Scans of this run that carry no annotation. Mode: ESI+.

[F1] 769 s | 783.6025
mz,intensity
115.112,38
117.090,29
159.146,14
173.152,100
174.156,24
175.133,34
214.156,37
231.198,50
233.175,20
249.205,13
289.237,24
301.221,14
309.281,20
429.287,12
561.414,11
779.530,27
780.532,35
781.538,24

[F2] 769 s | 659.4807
mz,intensity
223.142,21
269.149,34
353.211,20
354.210,14
357.254,14
381.275,13
465.328,41
466.337,10
487.318,21
495.269,9
545.352,10
547.332,20
577.456,17
578.466,9
599.438,100
600.442,36
601.449,15
657.451,21

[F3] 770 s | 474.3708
mz,intensity
99.047,6
109.099,12
138.117,8
169.086,6
197.084,8
232.103,7
247.149,6
250.102,9
310.272,6
331.234,7
356.256,6
362.228,100
363.245,11
432.218,6
471.293,7
471.325,9
471.361,9
472.372,12

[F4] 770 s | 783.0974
mz,intensity
115.112,52
117.093,20
159.142,16
173.153,100
175.131,20
185.135,14
214.153,24
231.194,57
232.198,13
233.175,31
243.173,10
249.204,10
272.199,11
289.239,15
349.254,9
779.531,26
780.529,40
781.542,16

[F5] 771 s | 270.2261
mz,intensity
98.062,12
140.107,14
167.119,34
168.102,42
169.088,7
169.109,12
179.116,17
207.112,4
207.150,33
208.157,9
212.071,4
224.122,5
225.160,100
226.155,18
227.126,5
227.160,12
237.184,6
268.193,4

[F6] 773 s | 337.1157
mz,intensity
99.074,17
134.095,100
151.090,16
167.143,17
182.116,18
191.154,19
200.150,18
207.124,17
209.120,27
217.108,18
222.127,17
224.127,44
225.129,24
290.210,19
292.155,32
294.143,20
335.222,16
335.347,44

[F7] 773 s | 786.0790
mz,intensity
115.111,25
117.089,15
173.154,100
174.159,16
175.134,15
185.134,27
214.157,41
231.197,55
232.200,18
233.174,12
272.198,20
289.237,13
309.283,13
371.234,21
782.566,18
783.066,22
783.573,55
784.518,14

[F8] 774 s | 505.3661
mz,intensity
126.099,20
137.132,25
139.076,22
147.082,21
191.152,27
195.104,23
210.984,22
337.121,26
418.132,23
445.325,29
457.270,22
461.274,20
469.072,21
485.408,27
502.329,64
503.263,59
503.333,100
503.406,32

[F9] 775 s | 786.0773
mz,intensity
101.100,8
115.112,26
117.094,16
173.156,100
174.157,9
175.132,22
185.135,13
214.154,27
231.197,16
243.175,8
272.195,13
289.233,8
347.279,12
369.263,10
570.534,13
783.070,22
783.570,42
784.085,8

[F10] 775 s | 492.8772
mz,intensity
123.121,28
125.025,29
237.112,38
255.141,30
272.275,38
322.252,28
371.245,30
389.245,41
431.343,41
433.353,30
435.343,29
445.319,40
490.334,28
490.374,36
490.424,43
491.257,44
491.303,41
491.350,100

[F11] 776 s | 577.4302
mz,intensity
97.103,4
115.074,3
150.064,4
229.164,4
241.073,6
397.345,100
398.348,26
415.360,3
459.401,4
465.249,7
467.258,6
497.396,4
517.380,4
519.406,9
520.398,3
574.389,10
574.889,9
575.392,14

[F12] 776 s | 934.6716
mz,intensity
415.174,75
416.179,16
471.241,66
472.241,20
527.299,100
528.302,29
563.231,20
581.238,52
582.236,15
583.364,21
619.284,25
637.299,27
639.424,16
675.351,22
693.360,26
694.360,17
731.416,16
749.425,17

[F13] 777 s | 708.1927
mz,intensity
223.062,72
224.063,61
225.064,43
285.008,40
299.065,49
300.064,48
301.058,76
355.070,76
356.071,94
357.067,100
358.068,82
359.025,46
359.067,49
360.025,44
361.029,39
365.136,90
374.095,39
705.449,61

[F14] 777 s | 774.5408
mz,intensity
173.152,79
175.133,26
223.070,24
285.006,31
288.155,23
291.228,21
295.116,28
299.062,39
306.175,36
334.165,72
335.166,22
352.173,36
355.069,97
602.371,28
662.382,41
714.492,100
715.497,45
772.495,58

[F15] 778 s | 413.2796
mz,intensity
105.072,2
109.102,2
112.080,2
114.068,2
137.097,3
151.064,2
177.050,3
181.090,5
189.015,23
207.024,3
255.127,3
279.163,3
301.141,100
302.142,7
319.151,2
319.172,3
369.225,3
411.220,2

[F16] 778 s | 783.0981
mz,intensity
115.112,32
117.090,23
173.153,100
174.157,8
175.131,14
185.135,17
214.154,24
231.194,32
233.173,19
243.177,9
289.236,13
291.214,7
347.283,7
371.237,8
779.503,7
780.527,12
780.586,6
781.526,6

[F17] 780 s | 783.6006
mz,intensity
115.112,38
117.091,28
173.154,100
174.157,12
175.133,27
185.134,24
214.155,20
231.196,42
232.197,11
233.175,24
243.178,10
289.238,14
347.278,8
393.299,13
413.264,9
424.332,8
429.287,8
780.527,9

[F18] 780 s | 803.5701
mz,intensity
189.014,2
301.141,13
413.266,100
414.269,24
415.272,5

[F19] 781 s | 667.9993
mz,intensity
117.091,100
157.104,40
157.124,38
175.132,83
186.121,32
233.176,54
294.137,22
371.236,19
389.249,67
429.279,26
447.293,42
448.300,21
505.334,49
563.371,19
610.459,20
621.420,19
665.472,22
666.465,19

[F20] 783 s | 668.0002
mz,intensity
115.075,18
117.091,80
157.122,40
175.132,100
186.123,34
215.145,19
233.175,84
291.219,36
331.210,21
371.241,19
389.255,44
447.289,99
448.297,25
505.337,70
506.344,18
563.376,67
564.375,19
621.414,36

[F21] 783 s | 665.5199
mz,intensity
108.086,20
115.075,29
117.091,82
157.122,47
175.132,100
204.153,14
233.175,88
273.183,14
367.276,20
389.252,58
407.304,35
447.296,62
505.331,54
506.343,17
563.380,39
621.417,20
663.410,24
663.458,16

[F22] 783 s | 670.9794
mz,intensity
117.094,39
175.132,52
186.122,19
233.173,29
291.216,32
294.141,25
313.198,23
331.206,36
371.237,20
389.251,48
390.252,18
447.293,88
448.301,23
505.331,100
506.338,19
563.371,41
621.407,26
622.417,21

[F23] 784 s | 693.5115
mz,intensity
105.851,19
155.109,24
197.087,23
200.132,20
321.240,20
323.230,20
423.215,19
576.465,20
576.502,20
631.479,20
632.468,25
633.442,67
659.413,25
689.510,44
690.473,64
691.422,78
691.461,100
691.483,94

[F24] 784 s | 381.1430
mz,intensity
95.089,15
111.079,14
112.074,18
126.090,17
134.103,16
178.089,15
206.122,17
211.059,16
225.161,15
234.112,41
236.130,30
263.182,23
291.167,78
292.171,19
306.220,17
336.228,100
337.228,23
345.314,14

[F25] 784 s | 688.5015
mz,intensity
234.148,12
262.150,15
290.137,16
308.149,54
464.226,11
516.331,25
517.332,11
572.396,21
576.354,28
577.343,19
627.454,11
628.456,79
629.461,22
631.413,13
632.423,30
685.431,64
686.456,100
686.516,32

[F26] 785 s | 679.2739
mz,intensity
109.101,5
195.098,5
262.137,5
267.124,5
283.262,10
290.141,6
308.148,9
337.104,51
337.164,6
338.112,9
365.137,100
366.136,22
367.144,5
555.429,5
608.380,7
645.452,8
677.433,10
677.494,9

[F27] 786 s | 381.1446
mz,intensity
112.068,12
121.058,10
148.086,11
161.098,11
166.081,13
180.101,12
206.116,18
223.109,10
225.158,16
234.113,100
263.134,25
277.138,10
279.170,20
291.172,78
292.172,15
294.175,17
336.227,83
337.222,19

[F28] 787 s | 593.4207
mz,intensity
195.063,37
213.076,100
310.308,26
311.314,14
369.157,11
393.334,9
421.250,32
422.273,11
472.339,9
479.264,18
481.282,20
531.375,17
532.831,9
533.382,42
534.376,14
538.023,9
559.374,10
591.390,43

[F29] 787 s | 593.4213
mz,intensity
139.077,18
167.068,28
177.054,16
193.049,16
195.065,32
213.075,100
214.073,16
328.335,16
365.128,22
421.258,41
479.253,22
480.284,15
481.272,39
482.279,35
533.381,55
534.386,41
559.363,34
591.384,86

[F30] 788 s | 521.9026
mz,intensity
115.111,65
137.056,27
137.096,27
139.072,28
173.153,100
191.128,31
218.109,27
235.101,33
251.187,25
313.197,28
319.075,25
319.224,28
337.103,36
371.238,32
462.367,34
464.365,26
519.354,34
519.400,48

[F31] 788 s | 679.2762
mz,intensity
283.262,6
308.147,14
337.102,50
338.110,5
345.182,5
365.088,6
365.137,100
365.189,4
366.141,26
367.146,4
383.152,4
495.267,14
551.327,11
552.324,4
607.395,8
618.409,5
677.431,10
677.478,12

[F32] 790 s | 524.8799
mz,intensity
147.120,50
173.080,51
173.154,80
174.156,53
219.178,42
231.192,51
259.126,42
277.142,44
290.248,44
371.246,82
391.191,53
429.307,43
478.221,43
487.341,45
489.337,44
505.326,50
522.389,77
523.341,100

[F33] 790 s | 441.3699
mz,intensity
109.029,84
149.130,69
168.115,83
179.102,80
190.173,65
221.071,55
237.104,100
242.281,68
292.201,70
313.183,73
315.105,58
382.274,70
385.255,58
396.247,87
403.264,88
438.351,69
439.279,84
439.335,73

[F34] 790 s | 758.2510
mz,intensity
149.043,16
167.054,45
221.084,11
225.045,18
239.098,38
281.048,21
299.061,100
300.065,26
301.063,13
355.070,14
359.030,34
360.027,18
415.036,30
416.038,15
429.087,15
430.090,13
503.107,33
504.108,23

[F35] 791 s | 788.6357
mz,intensity
133.086,21
177.112,30
182.993,4
221.137,11
275.054,4
313.307,12
314.311,7
357.340,5
358.346,6
727.511,5
727.569,5
755.572,4
771.591,12
784.529,5
785.552,78
786.051,100
786.549,40
787.053,18

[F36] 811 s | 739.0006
mz,intensity
133.086,95
144.078,59
166.091,61
177.112,81
188.102,100
210.119,38
221.137,26
232.130,26
262.251,25
283.173,26
333.186,23
377.218,43
421.239,23
544.509,33
735.998,78
736.498,70
736.996,26
737.473,31

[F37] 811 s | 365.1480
mz,intensity
113.061,41
137.062,82
237.114,61
275.161,50
363.169,100

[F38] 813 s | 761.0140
mz,intensity
133.085,89
144.077,47
166.089,86
177.113,74
188.101,100
210.117,57
221.141,32
232.132,33
254.143,20
265.165,17
283.173,29
333.186,36
377.212,45
421.241,20
758.000,53
758.509,97
759.008,65
759.484,39

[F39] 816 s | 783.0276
mz,intensity
117.090,22
133.086,92
144.075,31
166.089,42
175.097,23
177.111,68
188.103,82
221.139,23
232.131,22
283.173,41
333.187,29
377.215,25
421.241,25
463.245,17
780.021,37
780.520,100
781.027,53
781.508,16

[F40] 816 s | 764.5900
mz,intensity
101.070,9
127.056,7
168.109,6
211.122,6
225.041,7
232.203,6
244.228,6
254.099,7
337.102,7
482.307,10
738.481,7
738.977,13
760.487,68
760.991,100
761.493,82
761.998,28
762.493,16
762.555,6

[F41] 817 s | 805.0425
mz,intensity
133.086,59
144.077,34
166.092,31
177.111,59
188.102,60
210.115,26
221.137,24
254.143,24
276.155,22
283.176,27
313.313,19
333.184,21
377.211,36
421.238,23
802.031,58
802.538,100
803.036,49
803.496,23

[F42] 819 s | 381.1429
mz,intensity
121.061,44
124.081,67
127.092,34
141.095,41
150.052,31
205.085,30
225.157,41
246.173,36
250.156,31
263.138,55
263.193,75
291.175,71
292.175,45
295.204,33
309.196,32
336.225,100
337.233,41
379.255,58

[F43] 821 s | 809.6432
mz,intensity
115.111,32
117.094,27
157.122,7
173.153,100
174.153,9
175.135,14
185.135,19
214.155,12
231.195,39
232.198,8
233.176,28
243.179,7
289.233,16
291.219,10
371.238,9
805.524,7
806.007,12
807.575,19

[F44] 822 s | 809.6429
mz,intensity
115.112,25
117.092,15
157.121,7
173.153,100
174.157,7
175.133,23
185.135,14
214.155,15
231.196,36
232.196,5
233.177,25
289.238,14
291.214,7
347.275,8
482.369,5
805.515,6
806.018,7
807.575,11

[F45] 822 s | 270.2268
mz,intensity
98.056,7
122.103,4
126.090,7
140.107,12
141.107,5
167.119,18
168.103,38
169.087,13
169.106,10
179.117,4
181.137,4
207.150,28
224.127,7
225.160,100
226.146,19
227.165,4
230.142,5
245.158,4

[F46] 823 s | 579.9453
mz,intensity
115.075,23
115.111,35
117.091,35
133.091,39
173.156,100
177.113,18
221.144,49
231.207,33
255.155,20
283.172,20
325.173,18
371.241,23
505.362,18
559.052,19
577.316,25
577.391,34
577.433,36
577.477,38

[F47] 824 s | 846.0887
mz,intensity
117.091,17
133.086,100
166.090,31
177.113,86
188.102,26
210.116,18
221.138,56
232.136,20
283.173,19
311.291,23
313.312,16
357.329,19
377.209,17
421.240,20
815.067,24
843.593,26
844.091,36
844.569,15

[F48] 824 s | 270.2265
mz,intensity
98.060,8
99.063,3
112.078,4
122.098,3
126.094,19
127.097,6
140.105,9
142.068,4
151.100,3
160.107,3
167.118,22
168.102,27
169.091,16
183.121,3
207.149,32
225.160,100
226.152,25
227.138,7

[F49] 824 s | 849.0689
mz,intensity
133.083,100
166.092,43
175.097,35
177.114,51
178.116,37
210.115,29
232.129,38
254.144,41
355.066,37
356.067,42
371.102,30
377.223,38
429.096,34
838.053,27
846.059,74
846.573,92
847.068,44
847.566,52

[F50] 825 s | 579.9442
mz,intensity
115.108,13
116.115,9
117.092,16
133.085,13
173.152,100
175.101,9
185.131,10
231.196,35
337.107,10
369.262,9
429.301,8
445.311,8
503.354,10
511.148,8
561.416,12
577.403,16
577.469,12
578.410,11

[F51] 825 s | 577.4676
mz,intensity
115.076,16
115.110,47
117.092,29
144.077,11
173.154,100
174.159,18
175.132,10
191.134,12
231.194,33
233.176,27
289.245,11
313.226,11
369.260,16
371.236,15
427.298,16
487.320,11
575.437,14
575.515,11

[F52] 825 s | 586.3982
mz,intensity
102.067,20
133.086,57
146.090,14
166.090,21
175.096,13
177.112,56
186.128,12
188.104,25
199.091,17
210.116,13
221.133,14
331.175,14
333.192,13
377.222,20
421.249,14
582.906,69
583.408,100
583.903,37

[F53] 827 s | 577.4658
mz,intensity
115.075,8
115.112,23
117.091,34
133.081,7
173.153,100
175.132,13
176.138,7
231.199,7
233.172,25
291.213,9
367.299,8
371.232,7
429.279,8
515.258,7
575.369,12
575.435,21
575.505,12
577.470,17

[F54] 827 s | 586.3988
mz,intensity
97.102,10
111.111,8
133.084,39
144.077,9
177.114,42
188.105,20
210.115,15
232.128,9
287.145,14
331.170,9
333.190,13
337.106,10
375.201,12
377.218,18
582.905,100
583.405,50
583.907,31
584.383,16

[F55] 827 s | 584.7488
mz,intensity
133.087,7
144.076,2
177.111,6
188.105,3
210.113,6
221.139,6
232.130,2
283.174,4
333.183,4
349.186,2
377.217,3
413.284,4
421.239,3
582.401,100
582.905,79

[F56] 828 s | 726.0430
mz,intensity
115.074,48
117.092,100
137.105,25
157.100,43
175.134,88
186.118,35
233.177,85
291.220,50
331.213,28
389.242,88
445.280,28
447.288,54
505.333,47
563.379,76
564.381,49
621.416,56
679.465,34
723.462,33

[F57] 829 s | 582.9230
mz,intensity
113.060,16
115.112,38
133.087,100
173.153,92
177.110,57
199.093,22
221.138,17
231.192,17
311.222,26
333.190,24
371.234,21
377.213,29
413.301,17
427.301,19
429.276,19
563.406,18
581.205,17
581.369,24

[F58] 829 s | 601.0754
mz,intensity
117.091,24
133.086,75
144.075,27
146.090,19
166.089,19
168.110,54
177.112,100
210.124,26
261.143,19
283.173,39
333.194,58
375.189,22
377.220,33
378.214,30
421.243,30
525.291,21
599.355,20
599.460,24

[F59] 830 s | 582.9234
mz,intensity
115.112,43
117.086,24
133.087,46
173.153,100
177.114,47
249.114,27
254.146,25
311.220,40
337.104,27
371.234,27
372.243,26
393.206,27
419.227,31
421.249,23
481.257,23
543.384,28
563.372,22
579.423,32

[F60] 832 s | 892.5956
mz,intensity
117.092,41
166.088,74
177.111,100
179.099,36
210.113,55
221.137,53
226.266,29
275.136,32
276.168,36
419.220,36
764.552,62
831.565,30
888.603,31
889.086,34
889.432,35
889.623,66
890.110,83
890.578,100

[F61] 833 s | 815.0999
mz,intensity
115.112,35
117.091,19
173.153,100
174.157,16
175.131,16
185.134,21
214.156,21
231.193,33
233.175,12
272.198,10
289.236,12
369.254,10
427.300,11
429.284,12
812.089,17
812.596,46
813.105,16
813.592,13

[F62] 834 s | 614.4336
mz,intensity
131.009,41
133.086,83
144.075,54
166.096,42
177.114,100
221.134,35
283.176,56
309.281,94
329.249,44
333.189,74
337.105,33
377.212,43
419.225,40
421.242,59
441.312,32
463.245,37
495.011,41
559.488,55

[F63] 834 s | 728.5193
mz,intensity
165.055,30
186.122,35
233.170,31
262.253,39
291.208,52
313.204,30
331.206,40
337.106,66
389.244,41
443.314,31
445.278,31
447.295,59
505.329,100
506.332,36
563.379,54
564.373,46
621.418,36
679.455,31

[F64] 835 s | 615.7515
mz,intensity
117.090,32
131.006,35
133.085,100
144.077,49
146.095,40
166.090,57
177.113,77
239.147,28
283.172,36
309.277,94
310.293,30
331.167,41
333.185,93
377.212,71
558.480,44
559.500,29
613.340,41
613.531,35

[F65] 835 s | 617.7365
mz,intensity
117.090,4
133.085,7
144.075,9
166.089,4
177.110,5
188.103,6
221.134,4
232.125,7
309.279,9
327.198,3
328.221,3
377.213,8
421.244,4
427.298,3
558.489,7
573.370,3
615.479,12
615.578,100

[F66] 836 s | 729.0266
mz,intensity
117.087,96
137.066,41
157.105,51
190.983,46
216.921,45
239.080,42
257.100,45
331.215,49
337.100,41
389.258,57
390.248,43
400.177,39
447.293,100
563.369,51
621.422,57
679.483,41
725.491,53
727.482,60

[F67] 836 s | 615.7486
mz,intensity
133.084,93
144.073,62
166.088,96
169.194,28
175.095,32
177.111,100
188.101,47
210.117,38
221.136,52
289.159,31
309.282,34
313.308,30
333.185,27
503.300,37
558.476,52
613.350,37
613.417,31
613.534,32

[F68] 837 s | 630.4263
mz,intensity
102.068,74
124.080,50
133.087,96
177.114,86
188.097,53
221.140,48
241.069,91
289.160,46
311.294,47
313.307,46
333.183,88
337.103,52
377.217,100
437.237,54
627.108,46
627.532,46
628.409,57
628.440,75

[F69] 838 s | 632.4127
mz,intensity
133.086,56
144.076,81
175.094,85
177.110,99
188.098,62
210.119,98
283.177,69
312.293,57
327.207,75
331.179,58
333.192,100
375.198,56
377.208,66
419.227,56
597.361,54
629.469,65
630.459,73
630.588,56

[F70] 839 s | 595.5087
mz,intensity
216.917,11
217.081,8
256.172,7
261.140,10
309.322,12
310.311,100
311.278,10
311.315,34
327.149,8
327.331,22
333.133,8
335.033,7
337.103,14
447.094,8
456.994,9
477.360,9
576.373,10
592.467,8

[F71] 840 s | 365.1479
mz,intensity
127.055,68
131.007,65
164.107,56
173.026,58
190.097,77
194.087,51
243.095,54
249.036,68
251.030,86
253.044,68
256.119,84
305.129,100
305.182,69
317.129,56
322.119,60
329.002,62
329.117,53
363.162,71

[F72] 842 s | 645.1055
mz,intensity
133.088,66
144.079,39
166.089,70
177.111,96
188.102,86
210.120,38
221.139,82
283.179,63
289.159,35
311.296,65
333.194,36
375.196,34
377.215,100
421.242,37
508.336,34
587.550,37
641.923,46
643.483,37

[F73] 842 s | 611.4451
mz,intensity
117.093,61
158.965,67
166.092,45
173.150,60
174.052,40
176.062,47
177.110,100
216.922,47
221.140,48
295.173,76
338.109,42
483.216,47
485.358,72
489.339,42
588.704,62
609.324,40
609.393,55
609.453,71

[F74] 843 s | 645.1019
mz,intensity
133.085,85
144.075,49
166.090,96
175.093,45
177.111,100
188.102,65
210.117,46
216.923,50
221.144,35
232.127,37
333.190,48
377.218,37
378.215,43
419.224,56
421.235,35
602.712,42
611.427,47
643.470,52

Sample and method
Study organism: Colostethus panamansis
Acquired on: maXis
Extract: ethyl acetate
Medium: R2A broth
Setting: ventral skin
Dataset: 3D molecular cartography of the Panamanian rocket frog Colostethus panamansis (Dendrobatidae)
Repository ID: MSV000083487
